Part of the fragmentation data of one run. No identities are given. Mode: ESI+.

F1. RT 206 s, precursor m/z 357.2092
mass: 123.117, 124.122, 143.091, 156.098, 159.066, 186.094, 202.106, 216.125, 219.964, 243.144
Relative intensity: 38, 29, 61, 36, 40, 32, 45, 100, 37, 29

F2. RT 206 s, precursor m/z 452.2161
mass: 116.040, 124.115, 133.105, 166.157, 184.171, 290.178, 298.198, 331.214, 331.815, 336.885
Relative intensity: 52, 38, 39, 62, 49, 41, 100, 48, 39, 39

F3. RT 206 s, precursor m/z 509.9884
mass: 194.032, 316.989, 317.170, 328.867, 390.777, 404.001, 411.097, 442.855, 445.897, 466.174
Relative intensity: 84, 100, 59, 73, 86, 89, 84, 38, 97, 84

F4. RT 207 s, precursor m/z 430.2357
mass: 102.091, 115.039, 123.115, 124.044, 159.065, 160.071, 216.124, 217.129, 239.816, 242.142
Relative intensity: 27, 46, 43, 18, 88, 14, 100, 31, 15, 17

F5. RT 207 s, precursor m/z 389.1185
mass: 76.043, 80.059, 97.057, 98.946, 116.102, 134.973, 135.044, 136.046, 149.024, 177.987
Relative intensity: 10, 11, 11, 10, 11, 9, 100, 16, 18, 11

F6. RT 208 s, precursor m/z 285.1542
mass: 49.055, 101.118, 109.091, 113.878, 124.112, 128.085, 144.045, 184.117, 208.981, 234.959
Relative intensity: 30, 23, 24, 26, 100, 34, 43, 24, 25, 26

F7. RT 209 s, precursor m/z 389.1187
mass: 54.955, 95.086, 122.013, 129.861, 135.044, 136.051, 137.056, 223.062, 302.208, 372.123
Relative intensity: 7, 8, 9, 8, 100, 8, 8, 8, 8, 8

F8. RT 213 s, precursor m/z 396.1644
mass: 84.098, 131.993, 135.064, 146.022, 147.031, 187.084, 189.065, 190.070, 245.082, 358.980
Relative intensity: 8, 8, 8, 40, 8, 8, 100, 9, 8, 9

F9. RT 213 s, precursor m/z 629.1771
mass: 85.116, 218.902, 239.091, 241.073, 271.040, 289.917, 411.118, 416.722, 425.725, 625.851
Relative intensity: 27, 26, 23, 100, 31, 23, 31, 24, 31, 23

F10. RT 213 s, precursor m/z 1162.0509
mass: 133.979, 181.081, 240.091, 240.946, 241.067, 241.205, 259.086, 832.614, 862.840, 884.383
Relative intensity: 24, 22, 32, 26, 100, 21, 22, 22, 23, 22

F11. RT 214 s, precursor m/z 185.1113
mass: 98.983, 100.962, 135.087, 138.964, 158.957, 170.053
Relative intensity: 100, 37, 19, 37, 35, 31

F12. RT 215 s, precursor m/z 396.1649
mass: 116.107, 123.022, 146.024, 147.026, 148.166, 153.056, 189.066, 194.018, 285.185, 377.913
Relative intensity: 15, 13, 75, 20, 15, 14, 100, 13, 13, 13

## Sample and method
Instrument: maXis
Extract: methanol
Run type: standard
Dose: 10 µM
Dataset: NIH Pharmacologically Active Library
